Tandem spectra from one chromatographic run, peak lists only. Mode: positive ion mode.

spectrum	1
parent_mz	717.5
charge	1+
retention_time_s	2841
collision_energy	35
# m/e	I(rel) %
576.4	100

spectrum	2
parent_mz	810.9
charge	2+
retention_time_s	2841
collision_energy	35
# m/e	I(rel) %
666.0	14
679.8	36
680.5	22
722.6	12
736.5	100
737.4	11
788.1	20
793.1	9
1164.5	16
1165.5	10

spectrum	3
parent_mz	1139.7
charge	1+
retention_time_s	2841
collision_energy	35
# m/e	I(rel) %
1081.6	100
1082.5	4
1121.6	41

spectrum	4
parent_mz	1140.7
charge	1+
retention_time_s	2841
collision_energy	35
# m/e	I(rel) %
1081.5	55
1082.6	100
1121.6	18
1122.6	39

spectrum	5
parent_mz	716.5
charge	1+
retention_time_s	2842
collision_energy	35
# m/e	I(rel) %
575.5	100

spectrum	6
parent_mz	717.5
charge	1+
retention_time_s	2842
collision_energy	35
# m/e	I(rel) %
575.6	15
576.4	100

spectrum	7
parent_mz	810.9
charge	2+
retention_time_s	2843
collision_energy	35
# m/e	I(rel) %
666.1	19
680.1	70
722.6	17
736.4	100
737.0	63
788.1	23
793.2	11
1164.5	24
1165.5	17
1221.5	12

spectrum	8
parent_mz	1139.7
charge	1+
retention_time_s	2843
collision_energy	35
# m/e	I(rel) %
1010.5	4
1081.6	100
1121.6	38

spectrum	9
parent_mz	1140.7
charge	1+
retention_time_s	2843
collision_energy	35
# m/e	I(rel) %
1011.7	4
1081.6	77
1082.6	100
1121.6	29
1122.6	41

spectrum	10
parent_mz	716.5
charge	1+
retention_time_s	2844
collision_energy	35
# m/e	I(rel) %
575.4	100

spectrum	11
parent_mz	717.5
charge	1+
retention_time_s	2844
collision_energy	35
# m/e	I(rel) %
575.4	10
576.5	100

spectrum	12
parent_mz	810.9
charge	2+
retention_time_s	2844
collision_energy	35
# m/e	I(rel) %
666.1	12
680.1	46
722.6	12
736.6	100
737.4	11
788.1	18
1065.4	8
1164.6	15
1165.6	10
1221.6	7

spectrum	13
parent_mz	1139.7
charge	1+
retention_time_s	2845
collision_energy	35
# m/e	I(rel) %
1010.6	5
1081.6	100
1121.6	42

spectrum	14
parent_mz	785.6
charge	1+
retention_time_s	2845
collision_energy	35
# m/e	I(rel) %
387.4	20
388.4	27
501.9	9
502.5	12
505.7	7
553.4	36
643.8	24
644.6	100
656.5	5
756.7	5

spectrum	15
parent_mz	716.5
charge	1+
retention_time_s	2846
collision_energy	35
# m/e	I(rel) %
575.4	100

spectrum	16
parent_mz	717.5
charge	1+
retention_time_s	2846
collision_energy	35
# m/e	I(rel) %
575.8	32
576.5	100

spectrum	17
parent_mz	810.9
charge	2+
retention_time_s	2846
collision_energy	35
# m/e	I(rel) %
680.0	48
722.6	15
736.6	100
737.5	7
787.8	11
788.5	11
793.5	8
1065.5	8
1164.5	17
1165.5	10

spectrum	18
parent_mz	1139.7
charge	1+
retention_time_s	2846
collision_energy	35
# m/e	I(rel) %
1010.6	5
1081.6	100
1121.6	37

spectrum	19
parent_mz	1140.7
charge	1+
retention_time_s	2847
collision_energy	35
# m/e	I(rel) %
1011.5	5
1082.0	39
1082.6	100
1112.6	5
1122.5	49

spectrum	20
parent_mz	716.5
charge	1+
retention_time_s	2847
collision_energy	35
# m/e	I(rel) %
575.4	100

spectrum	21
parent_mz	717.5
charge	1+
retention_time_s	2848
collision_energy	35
# m/e	I(rel) %
575.7	18
576.5	100

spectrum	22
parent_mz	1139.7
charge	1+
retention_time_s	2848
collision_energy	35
# m/e	I(rel) %
1010.5	5
1081.6	100
1121.6	41

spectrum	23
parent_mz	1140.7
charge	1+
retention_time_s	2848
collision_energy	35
# m/e	I(rel) %
1081.6	43
1082.6	100
1121.7	16
1122.6	41

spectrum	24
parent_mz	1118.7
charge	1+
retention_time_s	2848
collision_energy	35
# m/e	I(rel) %
478.4	86
496.2	71
665.3	37
800.8	23
827.3	100
1030.4	16
1086.5	61
1100.8	49

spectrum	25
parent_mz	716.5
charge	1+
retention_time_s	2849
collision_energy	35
# m/e	I(rel) %
575.4	100

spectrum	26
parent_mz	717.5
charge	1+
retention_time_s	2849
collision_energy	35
# m/e	I(rel) %
576.4	100

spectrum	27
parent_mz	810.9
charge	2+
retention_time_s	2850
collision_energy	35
# m/e	I(rel) %
666.0	10
680.0	46
722.6	14
736.6	100
788.1	22
793.2	7
1065.4	7
1164.5	16
1165.5	9
1221.6	8

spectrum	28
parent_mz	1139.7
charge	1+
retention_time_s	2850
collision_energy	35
# m/e	I(rel) %
1010.6	5
1081.5	100
1121.6	39

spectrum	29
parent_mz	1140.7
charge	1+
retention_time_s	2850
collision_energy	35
# m/e	I(rel) %
1081.7	37
1082.6	100
1121.8	16
1122.6	39

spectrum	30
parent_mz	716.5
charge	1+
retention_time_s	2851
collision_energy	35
# m/e	I(rel) %
575.4	100

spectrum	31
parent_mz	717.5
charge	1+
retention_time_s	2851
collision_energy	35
# m/e	I(rel) %
576.3	100

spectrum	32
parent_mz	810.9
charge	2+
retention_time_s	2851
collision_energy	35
# m/e	I(rel) %
666.0	15
680.1	49
722.5	15
736.6	100
737.4	12
788.1	17
793.3	10
1065.4	7
1164.5	22
1165.6	9

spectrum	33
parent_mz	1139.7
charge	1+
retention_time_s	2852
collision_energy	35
# m/e	I(rel) %
1010.5	4
1081.5	100
1121.6	37

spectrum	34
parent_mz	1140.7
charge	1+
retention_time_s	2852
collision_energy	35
# m/e	I(rel) %
1081.6	49
1082.6	100
1121.6	20
1122.6	43

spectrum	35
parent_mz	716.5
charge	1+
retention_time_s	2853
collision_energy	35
# m/e	I(rel) %
575.4	100

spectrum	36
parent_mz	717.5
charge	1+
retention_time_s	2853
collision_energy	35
# m/e	I(rel) %
575.7	17
576.5	100

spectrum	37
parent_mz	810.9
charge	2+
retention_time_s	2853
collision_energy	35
# m/e	I(rel) %
666.1	17
680.1	89
722.6	20
736.4	100
737.0	72
788.1	29
793.4	19
1065.5	10
1164.6	21
1165.6	16

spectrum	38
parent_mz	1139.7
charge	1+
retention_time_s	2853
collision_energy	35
# m/e	I(rel) %
1010.5	4
1081.5	100
1121.5	37

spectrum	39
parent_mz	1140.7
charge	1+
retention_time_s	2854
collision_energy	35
# m/e	I(rel) %
1081.6	69
1082.6	100
1121.6	27
1122.6	42

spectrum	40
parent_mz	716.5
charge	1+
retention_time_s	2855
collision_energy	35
# m/e	I(rel) %
575.4	100

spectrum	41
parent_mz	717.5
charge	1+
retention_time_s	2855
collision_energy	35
# m/e	I(rel) %
575.6	12
576.5	100

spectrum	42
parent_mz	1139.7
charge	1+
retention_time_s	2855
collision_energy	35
# m/e	I(rel) %
1010.4	5
1081.5	100
1121.5	35

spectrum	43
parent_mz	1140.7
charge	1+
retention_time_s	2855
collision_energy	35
# m/e	I(rel) %
1081.6	42
1082.6	100
1121.6	12
1122.6	40

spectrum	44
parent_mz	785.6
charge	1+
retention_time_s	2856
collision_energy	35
# m/e	I(rel) %
387.4	23
388.4	15
502.3	29
548.3	12
553.4	27
643.8	32
644.6	100
687.7	8
742.4	20
767.3	15

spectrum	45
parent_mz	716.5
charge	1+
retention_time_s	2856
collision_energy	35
# m/e	I(rel) %
575.4	100

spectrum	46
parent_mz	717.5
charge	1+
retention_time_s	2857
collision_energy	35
# m/e	I(rel) %
575.6	14
576.4	100

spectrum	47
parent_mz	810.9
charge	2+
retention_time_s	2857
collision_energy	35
# m/e	I(rel) %
666.1	13
679.8	29
680.5	24
722.6	10
736.5	100
737.4	9
788.0	16
793.4	6
1164.6	16
1165.5	9

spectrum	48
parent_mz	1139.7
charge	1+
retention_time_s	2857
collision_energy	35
# m/e	I(rel) %
1081.6	100
1082.6	4
1121.6	38

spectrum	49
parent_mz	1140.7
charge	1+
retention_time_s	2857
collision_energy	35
# m/e	I(rel) %
1010.5	4
1081.5	71
1082.5	100
1121.5	25
1122.6	42

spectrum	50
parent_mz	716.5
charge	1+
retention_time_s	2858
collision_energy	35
# m/e	I(rel) %
575.4	100

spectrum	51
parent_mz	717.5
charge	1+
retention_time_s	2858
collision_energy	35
# m/e	I(rel) %
575.7	16
576.5	100

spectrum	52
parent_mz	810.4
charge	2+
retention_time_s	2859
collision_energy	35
# m/e	I(rel) %
666.1	12
680.1	40
722.4	8
723.1	9
736.6	100
737.4	8
788.0	18
793.4	10
1164.5	16
1165.5	9

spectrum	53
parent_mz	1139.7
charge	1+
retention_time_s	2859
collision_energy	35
# m/e	I(rel) %
1010.5	5
1081.6	100
1121.6	41

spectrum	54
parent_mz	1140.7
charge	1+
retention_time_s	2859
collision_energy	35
# m/e	I(rel) %
1081.7	60
1082.6	100
1121.6	23
1122.6	40

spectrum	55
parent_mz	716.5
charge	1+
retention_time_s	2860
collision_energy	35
# m/e	I(rel) %
575.4	100

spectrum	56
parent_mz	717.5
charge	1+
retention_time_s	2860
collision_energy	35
# m/e	I(rel) %
575.7	15
576.5	100

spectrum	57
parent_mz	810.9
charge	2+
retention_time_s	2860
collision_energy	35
# m/e	I(rel) %
666.1	11
680.1	45
722.6	12
736.6	100
737.4	11
788.0	16
793.3	8
1065.5	8
1164.5	13
1165.5	10

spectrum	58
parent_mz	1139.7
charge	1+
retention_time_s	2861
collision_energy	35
# m/e	I(rel) %
1010.6	4
1081.6	100
1121.6	37

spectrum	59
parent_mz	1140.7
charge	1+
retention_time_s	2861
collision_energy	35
# m/e	I(rel) %
1081.7	68
1082.6	100
1121.6	18
1122.6	50

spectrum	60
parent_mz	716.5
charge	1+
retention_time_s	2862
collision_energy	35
# m/e	I(rel) %
575.5	100

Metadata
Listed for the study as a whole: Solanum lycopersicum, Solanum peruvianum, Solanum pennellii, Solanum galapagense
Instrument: LTQ-FT (Thermo Fisher Scientific)
Sample: cultivar: Furikoma; organism: Solanum lycopersicum; tissue: fruit
Project: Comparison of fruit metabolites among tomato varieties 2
